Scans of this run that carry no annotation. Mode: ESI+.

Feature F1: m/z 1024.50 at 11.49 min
343.208 999
328.222 204
1022.517 153
1010.440 152
703.407 145
344.209 123
427.291 113
930.527 110
1017.402 106
685.383 101
1000.976 101
215.135 100
1021.472 97
1014.943 93

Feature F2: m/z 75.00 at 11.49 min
59.048 999
61.033 225
60.048 208
53.002 170
69.044 142
51.023 95
53.038 80
55.050 69
68.047 64
71.062 52

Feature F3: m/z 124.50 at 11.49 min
118.088 999
58.065 580
59.049 336
121.030 241
119.090 221
65.038 199
72.082 195
120.083 180
114.092 170
79.054 165
59.074 159
107.077 124
91.056 110
73.066 103
115.055 100
66.038 93
60.049 90
106.069 85
117.134 82
61.034 69
93.066 63
70.066 55
51.019 54
77.038 53
89.065 51
122.096 48
109.011 45
84.081 45

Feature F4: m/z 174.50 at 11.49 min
149.022 999
163.039 523
93.071 510
133.064 506
162.114 495
130.066 477
170.099 442
163.120 380
91.055 371
135.044 371
171.109 362
159.099 351
153.066 345
164.148 329
157.090 299
81.067 297
122.052 284
143.072 284
119.087 282
77.038 280
84.960 267
158.096 249
135.101 244
134.104 242
151.110 232
129.070 226
112.898 223
133.102 218

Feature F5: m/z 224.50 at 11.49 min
205.156 999
149.023 822
220.180 331
221.177 265
179.993 257
165.054 242
207.165 226
159.066 224
129.068 218
203.144 218
93.070 214
222.118 172
119.086 160
145.101 159
177.124 157
195.099 155
161.131 155
214.082 152
81.070 151
141.000 145
69.070 142
83.086 140
135.120 138
95.086 136
209.150 136
219.175 134
203.063 129
67.054 129

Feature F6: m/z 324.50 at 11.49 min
302.234 999
229.099 478
275.102 448
307.130 391
85.028 298
303.236 245
243.161 170
289.119 126
299.138 100
308.134 98
230.101 93
255.113 80
285.124 73
201.104 68
315.142 68
313.150 68
317.120 65
284.132 63
276.105 58
305.081 54
297.121 51
112.896 51
271.144 51
301.213 50
269.134 46
227.120 45
241.104 43
225.110 43

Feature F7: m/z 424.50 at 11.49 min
414.301 999
415.307 360
339.269 239
321.257 141
416.311 71
405.225 55
340.273 48
215.178 46
158.081 44
175.147 43
185.120 41
201.164 41
322.263 39
133.098 34
161.131 33
225.160 31

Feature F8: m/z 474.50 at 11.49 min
470.266 999
454.293 862
445.112 441
341.018 417
429.088 282
415.304 281
414.301 263
471.269 256
464.279 229
471.136 229
472.264 203
455.295 199
455.167 190
462.266 180
447.117 172
221.086 156
446.120 153
463.251 149
431.090 128
299.138 127
430.085 120
459.167 115
400.068 110
469.241 102
456.293 101
340.269 98
469.161 91
147.065 89

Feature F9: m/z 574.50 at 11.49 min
555.258 999
470.273 894
556.264 360
454.298 333
552.231 259
557.263 244
414.305 236
471.272 230
554.265 210
569.269 199
561.302 119
552.345 119
158.914 114
355.268 113
568.245 112
559.289 111
553.329 106
177.111 94
561.495 94
564.351 91
432.322 87
567.260 86
565.253 85
557.152 85
541.322 84
551.196 81
553.257 81
341.115 80

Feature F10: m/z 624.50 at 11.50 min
605.338 999
607.344 538
606.193 506
610.189 444
357.181 340
606.331 331
612.190 232
355.071 219
611.197 211
609.359 186
358.188 162
607.194 153
608.361 147
299.142 132
174.886 126
373.279 124
619.505 122
356.072 119
608.195 115
615.444 104
355.267 101
617.472 100
613.333 91
613.185 90
357.070 87
480.251 77
212.843 77
345.146 75

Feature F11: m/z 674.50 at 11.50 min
667.330 999
668.334 558
664.299 370
656.350 367
663.254 308
429.082 305
658.345 298
651.167 297
671.287 292
666.325 291
672.312 284
663.302 264
658.227 255
647.234 234
661.394 229
671.384 229
670.290 212
669.314 212
657.244 210
659.370 210
662.319 203
629.226 198
655.303 193
529.222 189
657.362 185
341.018 178
654.276 174
662.404 167

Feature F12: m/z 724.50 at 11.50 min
711.339 999
721.226 666
709.352 415
713.358 379
702.108 346
720.253 332
707.348 320
692.358 314
722.209 295
708.364 292
701.230 291
712.316 274
702.398 271
705.111 261
705.235 254
718.215 245
706.120 234
515.105 233
295.034 224
517.126 216
710.354 207
704.332 206
667.141 200
499.123 198
704.206 197
717.214 190
720.072 190
719.250 189

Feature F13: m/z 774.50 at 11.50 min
755.354 999
753.343 922
764.083 809
704.085 778
759.269 760
644.145 723
759.376 712
756.388 708
770.348 696
767.338 668
757.377 667
760.219 572
758.232 549
752.349 544
765.187 527
752.450 520
761.183 500
772.296 477
523.472 471
765.404 455
761.398 452
718.084 440
761.089 430
281.051 420
764.246 380
759.207 380
756.238 378
741.191 374

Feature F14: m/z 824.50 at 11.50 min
343.213 999
215.137 290
328.225 284
344.214 265
818.469 211
819.482 206
805.409 164
802.490 150
818.006 143
812.369 142
803.472 142
810.418 138
808.442 133
427.291 126
806.440 116
802.396 115
187.144 112
801.433 111
414.292 108
784.435 104
815.313 102
806.674 102

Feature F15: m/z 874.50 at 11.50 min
414.297 999
859.449 652
854.406 632
863.672 502
864.349 464
867.951 464
864.408 463
853.974 460
861.450 443
862.447 422
851.444 421
854.828 404
857.373 403
869.375 385
861.191 383
855.770 382
639.374 365
866.363 349
865.399 349
856.461 344
855.987 325
866.491 308
863.394 307
854.572 305
853.488 305
869.329 291
870.557 291
856.218 289

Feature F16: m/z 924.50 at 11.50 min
907.296 999
910.212 808
907.524 665
908.554 642
905.102 609
921.548 561
910.311 555
912.566 533
901.651 525
915.824 501
916.328 501
903.445 499
904.808 498
901.537 497
415.301 491
915.443 476
921.477 451
914.566 446
903.064 442
849.992 429
812.302 419
907.421 390
906.466 390

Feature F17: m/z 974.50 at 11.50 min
899.628 999
900.656 869
960.826 672
949.410 670
414.299 664
966.304 655
963.345 649
953.019 621
963.520 583
967.439 581
950.930 576
968.252 562
961.514 560
951.916 558
951.439 512
952.526 470
955.444 469
963.956 449
963.604 427
958.599 424
968.971 404
962.597 401
952.064 399
949.812 399
959.368 357
965.483 357
951.234 355
470.265 345

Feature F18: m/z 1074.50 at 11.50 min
1058.794 999
1058.290 911
1058.539 857
1058.038 747
1059.543 685
1054.544 629
1068.284 594
1054.283 589
899.638 577
1059.052 544
1057.783 490
1054.043 482
1060.563 429
1063.794 429
1059.307 421
1067.530 421
1068.559 421
343.206 414
979.588 374
1055.077 349
1063.521 328
1053.541 326
1064.776 311
900.644 302
1068.029 296
1067.277 272
1061.541 271
1067.786 265

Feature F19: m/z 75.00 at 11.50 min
59.050 999
69.044 274
61.035 202
70.063 159
53.001 154
60.080 148
72.081 98
60.052 80
58.067 69
56.048 56
65.038 55
73.062 52
55.056 40
72.047 34

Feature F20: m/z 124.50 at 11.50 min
118.087 999
58.065 649
59.050 456
65.038 323
72.080 250
93.059 192
91.054 175
79.054 168
119.095 159
73.064 152
82.061 140
59.073 139
55.055 123
121.028 122
114.089 113
121.095 110
109.100 92
81.070 89
109.011 81
92.054 80
56.050 79
95.091 70
106.063 68
67.055 68
71.953 66
51.026 63
70.066 60
77.039 58

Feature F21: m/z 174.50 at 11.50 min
149.022 999
93.066 525
162.113 509
135.045 505
133.069 471
55.055 323
59.051 308
105.069 297
136.081 278
157.102 266
170.103 265
120.079 262
156.077 256
130.066 253
146.096 247
107.051 246
163.041 240
81.074 238
115.053 237
160.094 236
84.960 236
117.061 221
121.098 207
163.123 206
95.088 200
158.100 193
123.118 189
150.027 187

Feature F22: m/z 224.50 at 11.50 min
149.022 999
205.159 918
220.182 462
179.995 360
159.064 292
206.164 260
177.054 258
207.168 242
145.102 190
165.053 189
203.063 188
219.175 184
163.148 183
191.109 183
181.153 178
133.101 177
69.068 175
136.020 171
81.068 159
115.055 157
213.102 156
159.117 153
217.109 151
161.130 149
135.116 145
55.053 145
172.092 144
73.064 144

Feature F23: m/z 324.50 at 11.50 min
302.230 999
275.100 542
307.125 520
229.096 498
85.027 313
303.235 218
243.160 177
289.118 138
315.133 113
255.114 112
276.102 111
312.217 105
230.096 94
201.103 93
302.142 82
257.109 81
313.155 73
299.141 70
308.132 69
224.101 68
215.114 67
301.113 65
304.239 64
133.090 63
321.252 60
301.152 59
225.105 58
256.114 57

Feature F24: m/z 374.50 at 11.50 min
355.070 999
367.273 762
149.023 702
357.148 511
371.100 497
200.037 461
266.999 387
372.105 358
337.246 325
356.069 320
362.135 319
368.280 316
268.000 297
73.047 271
355.122 270
323.137 266
371.236 261
356.252 254
358.149 248
299.131 241
138.055 239
355.267 231
369.185 227
357.067 223
297.121 218
177.110 213
371.177 212
367.121 210

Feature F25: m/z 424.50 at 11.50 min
414.298 999
415.304 394
339.266 207
321.256 180
340.268 76
416.310 64
405.224 61
322.258 46
215.178 44
158.080 43
175.146 38
161.131 35
147.116 34
201.162 30

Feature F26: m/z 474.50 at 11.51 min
470.268 999
454.289 859
415.303 599
445.120 495
414.303 393
341.015 376
471.272 303
429.085 279
455.298 221
446.120 213
416.309 188
307.194 174
431.074 162
472.271 160
221.083 150
342.018 150
465.302 144
464.286 138
340.272 138
467.200 137
471.135 136
447.122 129
147.066 128
343.015 123
430.089 112
369.124 109
464.149 104
462.138 100

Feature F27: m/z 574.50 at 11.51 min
470.264 999
555.254 709
414.302 561
454.287 366
471.269 344
556.266 243
557.234 144
432.311 144
415.295 139
472.273 132
449.340 124
158.913 120
557.274 118
455.287 110
562.285 109
564.357 102
565.238 83
560.201 83
561.484 83
554.242 83
567.198 81
551.235 76
566.224 74
559.159 73
571.258 71
551.493 69
379.228 68
518.245 67

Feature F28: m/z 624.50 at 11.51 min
605.332 999
606.196 784
357.179 551
607.347 531
610.182 443
606.329 434
355.070 335
608.346 284
612.177 279
174.885 273
358.184 265
611.185 255
299.140 199
608.196 199
607.191 194
373.275 169
615.432 164
355.261 161
617.462 152
357.074 147
221.084 146
619.491 141
196.867 129
613.321 128
609.359 128
303.163 126
414.308 117
356.073 108

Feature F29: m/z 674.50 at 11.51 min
667.345 999
662.292 859
663.297 813
657.339 749
665.278 740
429.087 673
651.304 613
664.304 546
669.319 438
669.390 415
355.073 382
661.243 340
461.143 333
341.018 330
653.285 312
655.284 312
666.284 303
656.375 290
644.157 287
629.224 283
491.323 282
650.256 277
670.336 268
658.253 264
529.212 249
204.088 242
655.351 242
663.198 241

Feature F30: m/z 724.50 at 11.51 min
711.365 999
721.222 628
715.365 575
707.336 531
722.207 523
717.232 505
709.237 410
718.079 401
713.361 399
720.226 399
701.364 397
702.105 397
703.207 396
721.405 375
712.390 359
641.338 326
720.408 320
714.377 319
709.322 306
480.268 295
720.076 281
718.329 280
644.117 279
667.129 270
719.253 266
708.138 264
645.140 253
703.379 236

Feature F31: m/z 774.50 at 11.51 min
758.218 999
755.388 951
760.225 845
759.209 769
761.389 475
644.151 437
769.449 431
760.061 370
771.475 325
766.407 323
762.063 322
753.342 321
414.300 306
757.374 292
666.150 286
759.412 277
754.043 276
765.213 276
765.472 276
750.573 273
645.141 253
628.154 250
756.394 246
764.320 245
751.653 243
467.372 240
718.064 239
559.308 236

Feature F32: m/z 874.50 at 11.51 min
414.297 999
865.775 574
867.927 551
855.038 549
862.520 531
862.464 530
861.656 527
781.050 525
853.345 524
867.471 511
866.609 510
865.212 489
870.489 489
863.327 469
857.958 446
852.499 427
470.266 421
855.941 404
828.442 397
853.499 366
856.861 364
819.985 356
450.324 355
854.814 345
852.970 345
855.425 345
851.965 343
874.490 327

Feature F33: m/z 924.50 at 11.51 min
911.923 999
921.511 718
904.475 710
909.934 633
913.746 606
900.621 605
414.294 553
912.328 526
901.664 524
904.407 523
902.162 523
899.526 522
921.392 505
916.754 478
906.297 476
911.048 473
906.056 472
884.376 466
917.468 451
909.562 448
901.912 418
903.491 370
922.524 370
918.798 370

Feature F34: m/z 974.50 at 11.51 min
899.639 999
967.465 522
900.630 419
963.058 387
970.168 378
956.220 373
415.304 364
969.731 331
414.294 291
969.410 288
969.969 288
966.217 288
965.337 286
952.188 286
958.469 285
954.110 285
964.415 242
881.632 232
959.757 221
962.480 221
960.759 220
959.949 220
953.545 220
953.300 209
961.370 198
959.576 198
952.047 197
971.785 188

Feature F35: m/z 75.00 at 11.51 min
59.049 999
69.046 283
56.052 76
61.040 75
60.051 71
53.001 62
72.081 48
70.063 43
60.081 40

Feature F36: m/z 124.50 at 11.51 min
118.087 999
58.066 449
59.050 369
121.030 253
65.038 209
109.010 181
114.094 148
73.064 138
70.065 125
72.081 108
91.053 104
106.070 101
59.070 100
77.040 91
107.079 83
109.094 72
110.064 72
79.051 71
105.069 71
103.056 70
57.069 66
84.047 63
55.054 60
107.066 59
119.088 58
93.035 55
108.082 54
60.050 53

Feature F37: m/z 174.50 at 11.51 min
149.021 999
84.958 898
135.042 866
130.064 763
109.096 717
163.123 695
107.083 677
163.036 624
159.066 616
73.062 574
91.054 555
136.037 546
71.045 518
119.083 512
65.036 499
77.037 495
83.083 495
105.070 484
59.047 474
162.114 463
157.086 451
120.079 438
117.065 431
133.063 418
81.070 410
151.108 400
123.081 400
171.137 381

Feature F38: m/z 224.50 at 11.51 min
205.156 999
149.021 727
220.181 328
159.065 325
161.132 304
219.172 278
129.068 239
179.991 229
165.053 228
145.096 214
93.068 206
95.083 188
160.071 187
203.062 186
206.165 183
177.123 178
217.101 176
203.143 176
81.069 170
199.164 163
141.064 162
135.116 160
69.070 151
107.084 150
105.070 148
207.986 146
91.051 145
163.143 139

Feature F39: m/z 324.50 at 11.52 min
302.234 999
275.104 637
229.098 531
307.129 479
85.029 289
243.157 220
289.122 210
303.238 202
308.133 143
301.154 141
255.116 109
299.144 102
315.137 101
230.100 88
283.110 82
201.103 79
276.107 79
266.115 77
224.107 76
313.159 71
286.135 61
225.100 57
256.114 57
312.217 55
274.094 55
285.126 55
215.031 53
304.237 53

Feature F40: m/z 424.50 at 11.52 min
414.298 999
415.303 429
339.267 267
321.256 177
340.268 77
158.080 62
416.309 61
322.259 55
213.164 54
161.131 50
215.178 48
175.145 45
201.163 42
147.116 38
159.115 33
76.038 33
177.126 33
405.218 32
133.098 32
149.132 31

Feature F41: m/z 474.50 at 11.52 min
470.266 999
454.293 852
415.302 697
414.296 546
341.016 465
471.262 460
445.120 333
429.088 292
446.118 264
455.292 254
464.291 234
472.265 198
416.309 196
430.087 157
471.138 151
339.269 145
432.313 138
342.017 130
307.187 110
147.065 106
289.176 104
465.175 99
472.312 92
369.126 89
340.273 88
281.054 88
221.081 88
447.125 87

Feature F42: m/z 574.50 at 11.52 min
470.267 999
555.258 751
414.301 506
471.270 436
454.292 325
559.281 222
415.302 191
551.224 178
557.260 168
472.266 159
449.339 143
556.265 142
455.293 136
432.309 125
158.913 124
569.285 97
553.240 96
409.279 92
563.271 91
560.384 85
564.317 77
559.466 74
561.225 74
321.259 68
554.275 68
547.310 67
558.302 65
299.134 65

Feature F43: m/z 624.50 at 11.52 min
605.331 999
606.187 773
610.180 645
607.336 498
611.179 455
612.175 409
606.337 394
357.183 393
355.069 342
373.270 316
355.261 267
174.884 267
358.186 257
602.359 237
608.355 230
608.181 217
299.141 174
613.187 169
607.193 158
609.353 147
356.069 134
212.841 134
221.084 133
585.337 114
617.473 105
409.292 103
470.276 102
619.494 102

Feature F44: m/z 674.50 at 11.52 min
667.331 999
668.328 476
429.081 465
666.299 451
657.345 406
652.380 401
662.278 397
655.386 392
669.372 387
651.300 381
647.226 380
664.264 363
671.234 351
644.138 346
624.120 329
651.184 314
663.288 306
657.228 292
650.148 281
204.086 277
665.245 271
672.299 271
645.278 266
629.206 262
661.346 259
669.272 239
671.359 238
341.014 235

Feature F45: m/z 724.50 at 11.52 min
715.308 999
717.396 936
711.362 884
702.109 876
707.342 828
712.360 762
722.211 749
709.360 727
721.228 717
701.225 689
704.088 656
718.085 630
705.227 591
701.390 538
720.081 528
718.447 473
719.375 440
718.266 439
687.219 430
706.374 423
719.240 408
515.113 374
710.264 354
706.226 336
708.463 336
707.133 335
718.213 322
644.143 321

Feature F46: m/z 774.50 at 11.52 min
755.386 999
756.369 511
758.219 417
757.416 379
762.048 361
766.459 331
751.356 310
644.146 297
758.403 274
702.105 272
759.232 264
754.647 264
753.362 244
754.212 243
761.222 236
760.221 236
768.679 209
645.164 191
765.231 190
771.318 189
757.350 179
766.206 171
768.546 170
767.327 170
668.160 159
718.084 157
754.348 151
577.530 149

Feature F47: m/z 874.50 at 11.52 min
414.300 999
854.441 415
854.831 412
861.349 343
854.260 339
577.513 330
856.439 315
856.025 303
432.315 294
863.487 293
470.263 289
867.930 283
415.298 282
855.035 280
851.235 279
855.284 267
860.405 246
861.984 243
851.625 242
852.459 242
865.405 221
862.512 220
869.936 220
868.531 219
859.399 218
852.589 217
730.253 201
868.887 196

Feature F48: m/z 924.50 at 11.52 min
900.636 999
917.417 569
922.533 537
901.644 534
912.299 517
905.980 516
414.295 507
831.437 445
910.720 417
912.492 398
904.751 398
903.772 396
920.520 367
905.332 366
470.270 360
918.442 352
644.140 337
837.966 337
901.465 314
904.045 300
910.461 299
911.741 299
907.845 298
906.842 298
905.551 298
903.473 282
912.044 267
911.958 265

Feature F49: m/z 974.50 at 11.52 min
899.633 999
900.641 752
414.301 544
955.452 367
963.553 351
967.872 286
969.008 239
450.319 220
965.534 212
971.578 203
956.273 201
415.313 200
961.257 192
432.307 192
644.132 187
968.856 185
957.224 184
969.146 183
969.433 183
965.488 175
966.969 175
470.271 168
974.487 167
963.353 165
972.592 165
959.915 165

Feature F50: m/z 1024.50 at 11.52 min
343.210 999
703.408 179
1021.449 172
1016.643 171
1018.676 164
1000.920 163
344.210 160
328.223 152
1019.360 146
1016.935 139
1006.427 139
1010.007 138
1014.416 133
1012.629 133
932.549 133
930.554 128
1014.643 128
1017.544 127
921.604 127

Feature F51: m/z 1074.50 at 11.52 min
1058.794 999
1058.528 906
1058.030 863
1058.289 859
979.593 740
899.633 728
1057.783 694
1067.523 656
1059.549 626
900.634 590
1054.297 551
1053.791 544
1059.046 523
1054.039 515
1059.297 472
1069.057 437
1068.031 408
1064.289 401
1054.799 398
1068.543 394
1067.787 343
470.260 341
1068.788 336
1054.539 333
1056.804 333
980.589 321
1068.290 321
1063.533 320

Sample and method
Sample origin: Homo sapiens
Acquired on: TripleTOF 5600+
Clinical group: NASH with hepatocellular carcinoma
Material: serum
Method: SWATH positive mode
Project: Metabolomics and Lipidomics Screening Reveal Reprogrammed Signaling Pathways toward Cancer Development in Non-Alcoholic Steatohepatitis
